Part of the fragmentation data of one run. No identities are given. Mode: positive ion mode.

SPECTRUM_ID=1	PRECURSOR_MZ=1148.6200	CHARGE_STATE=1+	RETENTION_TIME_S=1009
mass/charge | int
1113.597 | 100
1131.431 | 93
1132.542 | 14

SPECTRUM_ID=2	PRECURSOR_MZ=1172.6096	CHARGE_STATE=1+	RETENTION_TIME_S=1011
mass/charge | int
1061.582 | 100
777.455 | 83
987.631 | 53
493.254 | 39
703.400 | 31
419.187 | 15
1021.377 | 13
853.475 | 11
569.293 | 6

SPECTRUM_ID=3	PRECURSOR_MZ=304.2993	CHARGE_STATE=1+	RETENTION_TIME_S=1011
mass/charge | int
286.222 | 100
256.241 | 55
287.227 | 51
122.133 | 47
258.262 | 13
261.224 | 12
257.177 | 11
218.183 | 10
213.242 | 8
244.193 | 8
274.327 | 7
175.172 | 6
296.257 | 6
216.160 | 6
259.258 | 5
152.058 | 5
192.203 | 5
151.194 | 5

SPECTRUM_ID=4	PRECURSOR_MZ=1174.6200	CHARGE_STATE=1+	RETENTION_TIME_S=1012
mass/charge | int
1063.623 | 100
989.589 | 47
779.507 | 45
778.461 | 42
704.467 | 32
494.400 | 23
705.444 | 22
1062.704 | 22
988.437 | 19
1023.623 | 17
493.315 | 13
420.301 | 11
855.482 | 10
495.339 | 10
777.484 | 8
569.323 | 7
703.499 | 7
419.263 | 7

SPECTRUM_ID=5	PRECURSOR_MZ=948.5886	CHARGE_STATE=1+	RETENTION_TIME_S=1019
mass/charge | int
913.595 | 100
513.368 | 28
713.487 | 25
313.216 | 17
473.303 | 16
673.439 | 14
931.560 | 9
601.372 | 7
273.138 | 6
801.500 | 5
401.228 | 5

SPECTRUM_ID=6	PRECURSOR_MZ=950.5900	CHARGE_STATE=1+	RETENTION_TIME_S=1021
mass/charge | int
915.586 | 100
715.488 | 15
933.565 | 11
514.372 | 11
515.366 | 10
313.204 | 8
675.410 | 8
714.501 | 8
314.208 | 7
513.370 | 6
474.274 | 6
473.278 | 5
674.424 | 5
475.291 | 5

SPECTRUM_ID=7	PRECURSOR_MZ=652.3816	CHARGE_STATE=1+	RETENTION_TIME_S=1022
mass/charge | int
509.255 | 100
635.391 | 87
291.222 | 57
283.050 | 54
335.236 | 43
150.949 | 41
327.068 | 23
209.070 | 15
247.194 | 13
165.048 | 11
239.012 | 10
195.019 | 10
259.154 | 10
184.027 | 8
317.252 | 7
253.087 | 7
634.492 | 7
371.126 | 6

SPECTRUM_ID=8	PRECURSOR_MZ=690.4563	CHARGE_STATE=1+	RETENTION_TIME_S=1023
mass/charge | int
673.301 | 100
655.434 | 65
672.310 | 60
587.447 | 32
183.993 | 31
690.459 | 24
601.395 | 21
681.639 | 18
617.455 | 13
255.165 | 12
473.344 | 12
549.489 | 12
505.372 | 11
305.276 | 11
357.172 | 10
592.534 | 8
599.337 | 8
634.456 | 7

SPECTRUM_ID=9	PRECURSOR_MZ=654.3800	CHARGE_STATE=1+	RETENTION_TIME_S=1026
mass/charge | int
153.013 | 100
291.232 | 26
151.016 | 25
247.205 | 20
165.091 | 18
121.065 | 14
233.153 | 12
259.169 | 11
152.019 | 8
209.117 | 7
147.080 | 6
234.158 | 4

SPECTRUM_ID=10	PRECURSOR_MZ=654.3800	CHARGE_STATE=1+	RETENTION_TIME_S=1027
mass/charge | int
511.236 | 100
637.406 | 97
291.219 | 65
636.433 | 60
510.258 | 49
285.085 | 47
335.239 | 40
152.973 | 39
150.966 | 25
292.222 | 23
597.393 | 21
283.100 | 18
259.150 | 18
209.064 | 17
509.245 | 17
329.093 | 17
336.250 | 16
247.210 | 15

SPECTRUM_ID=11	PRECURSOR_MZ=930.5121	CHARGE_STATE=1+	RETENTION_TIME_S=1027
mass/charge | int
703.438 | 100
535.419 | 99
913.586 | 98
779.458 | 90
912.895 | 84
895.390 | 80
819.611 | 60
884.533 | 41
585.822 | 30
894.458 | 29
652.507 | 25
869.755 | 24
796.169 | 23
313.257 | 23
886.378 | 20
568.345 | 20
335.362 | 20
824.678 | 19

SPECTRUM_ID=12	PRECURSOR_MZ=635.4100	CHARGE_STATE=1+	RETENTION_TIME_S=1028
mass/charge | int
484.366 | 100
471.318 | 66
296.174 | 52
618.439 | 46
340.206 | 42
441.325 | 39
617.415 | 38
544.387 | 34
427.323 | 33
396.297 | 29
559.416 | 27
572.388 | 26
252.129 | 23
501.317 | 22
310.176 | 22
239.126 | 21
440.316 | 19
528.408 | 19

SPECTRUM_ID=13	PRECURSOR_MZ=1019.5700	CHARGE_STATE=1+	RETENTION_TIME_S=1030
mass/charge | int
778.457 | 100
834.508 | 83
1002.371 | 52
777.495 | 31
494.317 | 31
493.240 | 29
550.331 | 26
810.466 | 25
729.029 | 23
549.375 | 21
833.581 | 20
628.653 | 18
929.030 | 16
910.448 | 12
828.867 | 11
829.546 | 11
401.194 | 9
937.727 | 9

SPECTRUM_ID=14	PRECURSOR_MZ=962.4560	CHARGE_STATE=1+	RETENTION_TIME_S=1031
mass/charge | int
945.467 | 100
795.398 | 41
927.518 | 22
759.427 | 20
511.246 | 14
227.035 | 11
475.249 | 9
741.418 | 8
641.316 | 8
569.292 | 8
325.160 | 5
327.139 | 5
661.314 | 5
833.492 | 5
419.276 | 5
609.405 | 4

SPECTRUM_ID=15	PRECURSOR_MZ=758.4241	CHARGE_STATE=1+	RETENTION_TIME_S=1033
mass/charge | int
741.256 | 100
493.272 | 66
184.001 | 37
573.322 | 8
339.926 | 5

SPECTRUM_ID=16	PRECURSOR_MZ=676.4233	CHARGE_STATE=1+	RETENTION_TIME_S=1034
mass/charge | int
659.423 | 100
513.359 | 65
313.200 | 48
573.418 | 41
401.189 | 39
641.422 | 28
201.045 | 23
658.548 | 16
529.272 | 7

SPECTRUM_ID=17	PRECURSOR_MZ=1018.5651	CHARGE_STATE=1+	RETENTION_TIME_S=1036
mass/charge | int
777.414 | 100
833.561 | 73
493.271 | 49
549.330 | 38
1001.562 | 34
265.183 | 12
793.536 | 5

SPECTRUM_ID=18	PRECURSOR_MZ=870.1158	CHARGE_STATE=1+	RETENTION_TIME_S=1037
mass/charge | int
496.088 | 100
853.212 | 26
339.962 | 16
514.065 | 10

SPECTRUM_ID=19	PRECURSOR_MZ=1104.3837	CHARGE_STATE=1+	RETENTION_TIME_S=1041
mass/charge | int
149.023 | 100
193.049 | 63
341.065 | 26
217.086 | 26
199.075 | 25
359.076 | 23
427.138 | 22
235.096 | 14
383.112 | 11
385.090 | 8
261.113 | 6
401.122 | 6

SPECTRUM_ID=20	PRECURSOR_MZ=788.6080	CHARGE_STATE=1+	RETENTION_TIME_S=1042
mass/charge | int
771.602 | 100
603.566 | 66
184.011 | 57
173.081 | 24
231.089 | 20
289.137 | 13
770.582 | 10
347.247 | 7
405.255 | 6
233.133 | 6
753.526 | 5
349.328 | 5
291.163 | 4
407.253 | 4
772.299 | 4

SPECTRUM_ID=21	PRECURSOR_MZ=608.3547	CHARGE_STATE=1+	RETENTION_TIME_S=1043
mass/charge | int
465.202 | 100
591.384 | 46
283.059 | 30
291.227 | 30
150.978 | 24
335.240 | 13
165.043 | 10
209.072 | 10
327.075 | 7
253.101 | 7
239.028 | 6
195.022 | 5

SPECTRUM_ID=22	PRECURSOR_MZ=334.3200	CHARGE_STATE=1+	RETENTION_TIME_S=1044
mass/charge | int
285.309 | 100
315.315 | 57
122.056 | 37
123.054 | 12
284.317 | 7
286.310 | 4
273.219 | 4

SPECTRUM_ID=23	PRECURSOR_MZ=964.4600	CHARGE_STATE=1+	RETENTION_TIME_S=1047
mass/charge | int
947.478 | 100
797.396 | 59
929.458 | 33
759.402 | 20
229.030 | 11
741.406 | 11
569.317 | 10
796.389 | 9
761.482 | 8
475.314 | 8
513.306 | 8
643.313 | 7
609.319 | 7
325.235 | 7
743.428 | 5
419.263 | 5
946.653 | 5
835.469 | 5

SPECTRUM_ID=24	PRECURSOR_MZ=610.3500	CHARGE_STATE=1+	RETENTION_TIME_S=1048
mass/charge | int
153.012 | 100
121.065 | 23
291.231 | 22
165.091 | 20
247.205 | 19
151.015 | 17
209.117 | 6
147.080 | 5
152.018 | 5
133.086 | 4
197.038 | 4

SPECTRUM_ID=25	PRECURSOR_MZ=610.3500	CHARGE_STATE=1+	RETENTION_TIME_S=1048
mass/charge | int
467.198 | 100
593.360 | 49
291.220 | 29
285.060 | 29
152.966 | 23
466.201 | 16
335.247 | 13
592.354 | 12
165.041 | 11
209.057 | 9
329.105 | 7
253.081 | 7
465.224 | 6
283.050 | 6
150.975 | 6
241.016 | 5
284.090 | 4
292.202 | 4

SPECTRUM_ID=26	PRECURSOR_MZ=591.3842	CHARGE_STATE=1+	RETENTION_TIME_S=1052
mass/charge | int
440.344 | 100
427.302 | 51
296.170 | 51
515.334 | 47
574.407 | 33
485.379 | 27
528.353 | 21
383.276 | 19
239.118 | 19
500.369 | 18
334.159 | 17
457.274 | 17
443.265 | 11
484.372 | 11
252.137 | 10
471.306 | 9
339.241 | 9
380.266 | 9

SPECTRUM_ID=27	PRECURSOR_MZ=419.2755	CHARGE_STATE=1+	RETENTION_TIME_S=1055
mass/charge | int
345.237 | 100
363.173 | 99
402.216 | 15
401.274 | 6
387.258 | 5

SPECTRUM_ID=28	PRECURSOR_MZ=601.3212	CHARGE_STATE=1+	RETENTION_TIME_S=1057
mass/charge | int
401.222 | 100
201.081 | 75
529.327 | 67
584.513 | 67
583.405 | 66
545.318 | 47
455.253 | 40
592.696 | 25
255.229 | 24
544.367 | 21
571.535 | 14
183.067 | 12
383.341 | 9
329.296 | 9
319.360 | 8
565.456 | 7
221.137 | 7
437.262 | 5

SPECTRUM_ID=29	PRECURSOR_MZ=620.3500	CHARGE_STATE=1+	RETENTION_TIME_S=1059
mass/charge | int
603.402 | 100
509.229 | 46
602.483 | 25
585.489 | 6
184.097 | 6
601.822 | 5
611.582 | 4
510.299 | 4

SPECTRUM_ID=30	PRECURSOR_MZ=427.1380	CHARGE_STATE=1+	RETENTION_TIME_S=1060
mass/charge | int
409.276 | 100
341.023 | 48
353.173 | 33
410.260 | 30
371.254 | 22
381.193 | 21
408.348 | 17
357.246 | 15
185.034 | 14
352.260 | 14
193.073 | 12
399.324 | 11
397.213 | 9
389.345 | 9
367.289 | 8
343.243 | 8
315.196 | 7
226.269 | 7

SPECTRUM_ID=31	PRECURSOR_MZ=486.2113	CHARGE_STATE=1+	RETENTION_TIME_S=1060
mass/charge | int
333.239 | 100
338.224 | 38
415.317 | 37
334.243 | 27
146.982 | 17
416.320 | 17
401.123 | 13
469.185 | 10
340.293 | 9
235.097 | 7
270.279 | 4
227.128 | 4

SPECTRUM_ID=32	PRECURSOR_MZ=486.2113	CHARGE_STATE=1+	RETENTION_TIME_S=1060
mass/charge | int
469.231 | 100
415.341 | 46
338.226 | 35
333.179 | 18
416.352 | 17
468.460 | 15
337.242 | 11
450.336 | 9
441.348 | 8
397.364 | 8
477.477 | 6
449.339 | 6
288.261 | 5
334.217 | 4

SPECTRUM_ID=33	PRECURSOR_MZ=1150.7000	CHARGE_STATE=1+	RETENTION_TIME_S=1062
mass/charge | int
1115.735 | 100
915.621 | 24
714.528 | 16
715.497 | 15
514.378 | 13
875.554 | 11
513.380 | 9
313.237 | 9
914.645 | 9
674.429 | 9
474.304 | 8
675.418 | 7
874.584 | 7
713.498 | 6
1003.656 | 6
803.503 | 6
314.198 | 6
515.398 | 6

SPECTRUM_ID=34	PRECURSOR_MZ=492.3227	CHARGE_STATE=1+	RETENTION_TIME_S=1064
mass/charge | int
475.309 | 100
436.258 | 15
474.339 | 13
419.319 | 9
351.282 | 4

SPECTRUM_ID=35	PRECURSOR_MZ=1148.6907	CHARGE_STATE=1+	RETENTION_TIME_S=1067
mass/charge | int
1113.704 | 100
713.468 | 31
913.603 | 30
513.362 | 27
873.544 | 24
673.417 | 22
313.227 | 16
473.270 | 15
801.480 | 10
601.366 | 9
401.229 | 8
1001.705 | 7
273.129 | 6
455.296 | 5

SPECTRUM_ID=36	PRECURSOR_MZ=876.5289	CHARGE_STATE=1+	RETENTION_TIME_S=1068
mass/charge | int
713.461 | 100
513.340 | 92
601.331 | 57
401.178 | 53
313.186 | 52
841.486 | 47
859.485 | 23
729.401 | 16
529.243 | 13
201.029 | 12
255.104 | 7

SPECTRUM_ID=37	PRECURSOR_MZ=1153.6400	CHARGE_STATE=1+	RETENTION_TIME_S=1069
mass/charge | int
1153.648 | 100
641.314 | 13
681.383 | 12
841.418 | 12
695.360 | 12
735.426 | 11
881.484 | 11
935.541 | 10
895.464 | 10
441.213 | 5
642.317 | 5
842.417 | 5
495.255 | 5
535.325 | 4
696.366 | 4
736.429 | 4
183.102 | 4
201.112 | 3

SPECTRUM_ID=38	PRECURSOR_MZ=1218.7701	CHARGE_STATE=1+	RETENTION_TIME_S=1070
mass/charge | int
1113.775 | 100
1201.790 | 60
1183.755 | 46
1132.530 | 31
313.196 | 28
1202.719 | 27
1102.602 | 22
713.502 | 19
1200.849 | 19
673.370 | 16
1010.731 | 15
913.401 | 14
929.213 | 14
1101.606 | 14
1182.483 | 14
1121.547 | 14
1104.545 | 13
529.359 | 13

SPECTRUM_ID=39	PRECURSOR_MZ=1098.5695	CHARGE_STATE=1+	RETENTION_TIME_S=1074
mass/charge | int
703.382 | 100
987.540 | 94
569.286 | 14
419.274 | 13
853.429 | 9
947.494 | 5
813.503 | 4

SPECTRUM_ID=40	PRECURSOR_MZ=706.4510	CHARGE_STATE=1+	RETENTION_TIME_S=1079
mass/charge | int
633.350 | 100
615.375 | 48
577.296 | 34
184.007 | 29
620.244 | 28
689.450 | 16
688.430 | 15
619.229 | 9
559.286 | 7
671.440 | 7

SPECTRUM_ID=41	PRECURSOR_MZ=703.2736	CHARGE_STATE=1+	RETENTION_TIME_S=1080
mass/charge | int
617.198 | 100
383.109 | 20
469.187 | 15
235.048 | 14
199.049 | 9
531.153 | 8
433.177 | 5
685.326 | 4
617.919 | 4

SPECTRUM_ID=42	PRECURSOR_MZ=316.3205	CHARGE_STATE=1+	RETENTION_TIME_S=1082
mass/charge | int
316.316 | 100
106.055 | 25
298.276 | 20
260.169 | 7
299.238 | 5
246.214 | 5
288.246 | 4
188.198 | 4
255.245 | 3
256.286 | 2
270.329 | 2
274.296 | 2
243.179 | 1
272.175 | 1
281.169 | 1
232.198 | 1
242.112 | 1
210.169 | 1

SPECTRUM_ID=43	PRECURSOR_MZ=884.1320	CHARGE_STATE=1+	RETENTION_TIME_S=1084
mass/charge | int
510.073 | 100
339.979 | 14
528.064 | 11
867.052 | 10

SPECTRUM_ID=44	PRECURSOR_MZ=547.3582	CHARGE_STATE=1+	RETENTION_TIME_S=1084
mass/charge | int
471.335 | 100
441.337 | 77
396.304 | 45
383.248 | 31
530.366 | 29
378.235 | 27
484.311 | 26
413.256 | 20
399.239 | 20
424.325 | 18
427.243 | 12
339.248 | 11
366.275 | 11
352.208 | 10
456.323 | 9
440.410 | 9
290.178 | 9
371.259 | 7

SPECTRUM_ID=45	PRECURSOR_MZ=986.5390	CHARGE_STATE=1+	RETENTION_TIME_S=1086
mass/charge | int
969.535 | 100
951.570 | 19
759.414 | 12
819.473 | 11
927.470 | 8
741.406 | 7
535.395 | 5
327.144 | 4
857.602 | 4

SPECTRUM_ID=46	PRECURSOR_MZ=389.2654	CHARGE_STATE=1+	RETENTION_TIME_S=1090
mass/charge | int
315.203 | 100
129.042 | 29
343.196 | 10
319.171 | 9
315.853 | 5
333.159 | 5

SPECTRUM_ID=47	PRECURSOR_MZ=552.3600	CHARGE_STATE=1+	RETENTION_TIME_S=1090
mass/charge | int
184.073 | 100
185.077 | 35
186.078 | 24
389.305 | 12
164.008 | 9
509.263 | 8
120.966 | 8
411.286 | 7

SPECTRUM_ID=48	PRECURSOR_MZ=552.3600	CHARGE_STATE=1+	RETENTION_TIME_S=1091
mass/charge | int
184.012 | 100
509.266 | 69
185.010 | 43
186.027 | 27
534.337 | 7
411.270 | 6

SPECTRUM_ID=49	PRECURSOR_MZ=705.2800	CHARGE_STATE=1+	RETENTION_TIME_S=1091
mass/charge | int
149.023 | 100
402.126 | 45
150.026 | 39
403.128 | 38
401.122 | 29
199.075 | 28
235.096 | 25
217.086 | 22
705.280 | 18
200.078 | 17
236.100 | 17
218.089 | 13
619.208 | 12
151.028 | 9
385.118 | 6
237.102 | 6
201.082 | 6
184.073 | 5

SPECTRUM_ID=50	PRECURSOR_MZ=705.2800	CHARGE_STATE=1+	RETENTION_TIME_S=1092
mass/charge | int
619.234 | 100
618.236 | 29
384.106 | 10
471.184 | 9
235.031 | 8
385.105 | 8
184.012 | 8
470.200 | 7
383.085 | 7
687.474 | 7
199.003 | 6
533.135 | 6
236.046 | 6
617.200 | 5
200.001 | 4

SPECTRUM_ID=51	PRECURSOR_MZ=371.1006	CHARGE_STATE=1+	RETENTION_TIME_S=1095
mass/charge | int
315.159 | 100
285.009 | 36
287.164 | 30
355.070 | 12
106.086 | 5
91.057 | 4

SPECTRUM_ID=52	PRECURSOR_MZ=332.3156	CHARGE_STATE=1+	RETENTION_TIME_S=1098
mass/charge | int
284.270 | 100
332.312 | 84
314.300 | 67
122.045 | 65
136.060 | 18
240.301 | 8
271.341 | 7
296.210 | 5
74.090 | 5
288.342 | 4

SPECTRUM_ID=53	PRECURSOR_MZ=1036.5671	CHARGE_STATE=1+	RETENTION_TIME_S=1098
mass/charge | int
1001.564 | 100
601.332 | 15
801.470 | 14
873.510 | 11
673.385 | 11
401.174 | 9
473.259 | 7
1019.626 | 6
929.545 | 6

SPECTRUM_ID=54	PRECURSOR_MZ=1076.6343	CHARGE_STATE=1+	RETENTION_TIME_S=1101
mass/charge | int
913.609 | 100
713.504 | 83
513.364 | 71
601.360 | 61
801.480 | 59
1041.643 | 51
401.221 | 50
313.225 | 45
729.434 | 25
929.593 | 17
455.335 | 10
1059.717 | 9
255.152 | 9
841.521 | 9
529.298 | 8

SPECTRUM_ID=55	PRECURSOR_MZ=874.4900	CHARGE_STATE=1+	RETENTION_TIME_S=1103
mass/charge | int
802.492 | 100
856.532 | 89
474.274 | 67
401.242 | 62
473.290 | 52
674.497 | 52
602.336 | 45
857.541 | 40
402.202 | 37
636.565 | 32
601.374 | 32
255.133 | 32
656.398 | 32
455.308 | 32
273.122 | 31
689.618 | 28
736.686 | 25
456.260 | 24

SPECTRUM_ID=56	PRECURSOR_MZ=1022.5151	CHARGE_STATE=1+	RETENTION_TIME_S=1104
mass/charge | int
819.476 | 100
795.385 | 97
913.680 | 72
535.319 | 71
1005.611 | 32
511.294 | 29
779.450 | 22
1004.559 | 17
987.582 | 16
227.063 | 13
777.530 | 8
327.260 | 8
493.341 | 6
761.538 | 5
762.602 | 5
251.178 | 4
948.529 | 4

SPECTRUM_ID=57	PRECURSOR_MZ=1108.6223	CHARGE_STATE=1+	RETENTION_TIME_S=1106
mass/charge | int
1073.638 | 100
873.510 | 16
673.397 | 15
1001.585 | 11
1091.585 | 10
473.392 | 10
273.134 | 6
601.303 | 5
801.538 | 4

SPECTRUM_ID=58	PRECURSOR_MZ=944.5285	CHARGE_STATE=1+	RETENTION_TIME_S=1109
mass/charge | int
927.533 | 100
833.572 | 86
549.386 | 61
703.420 | 48
926.446 | 27
944.522 | 25
793.539 | 23
898.554 | 18
777.353 | 15
792.462 | 12
684.610 | 12
914.595 | 12
882.896 | 11
774.258 | 10
493.123 | 8
664.426 | 8
885.823 | 8
473.154 | 8

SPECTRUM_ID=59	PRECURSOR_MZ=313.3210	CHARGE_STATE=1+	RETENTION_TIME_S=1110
mass/charge | int
268.228 | 100
183.057 | 27
201.090 | 17
129.008 | 14
295.187 | 7
241.099 | 6
146.998 | 5
268.936 | 5

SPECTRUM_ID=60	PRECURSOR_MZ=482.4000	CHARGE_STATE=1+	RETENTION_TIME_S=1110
mass/charge | int
133.086 | 100
283.175 | 45
177.112 | 27
195.122 | 9
239.149 | 7
341.294 | 7

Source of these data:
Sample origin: Homo sapiens
Acquired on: LTQ Orbitrap Velos
Study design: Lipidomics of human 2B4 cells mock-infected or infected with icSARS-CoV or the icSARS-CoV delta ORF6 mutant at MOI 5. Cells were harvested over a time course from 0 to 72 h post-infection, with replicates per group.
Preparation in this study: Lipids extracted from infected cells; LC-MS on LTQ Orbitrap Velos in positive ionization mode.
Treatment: icSARS-CoV infection
Method: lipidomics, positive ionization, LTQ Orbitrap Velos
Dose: MOI 5
Strain: 2B4
Material: cells
Time: 48 h post-infection
Study: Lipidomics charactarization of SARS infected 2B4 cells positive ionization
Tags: proteomics
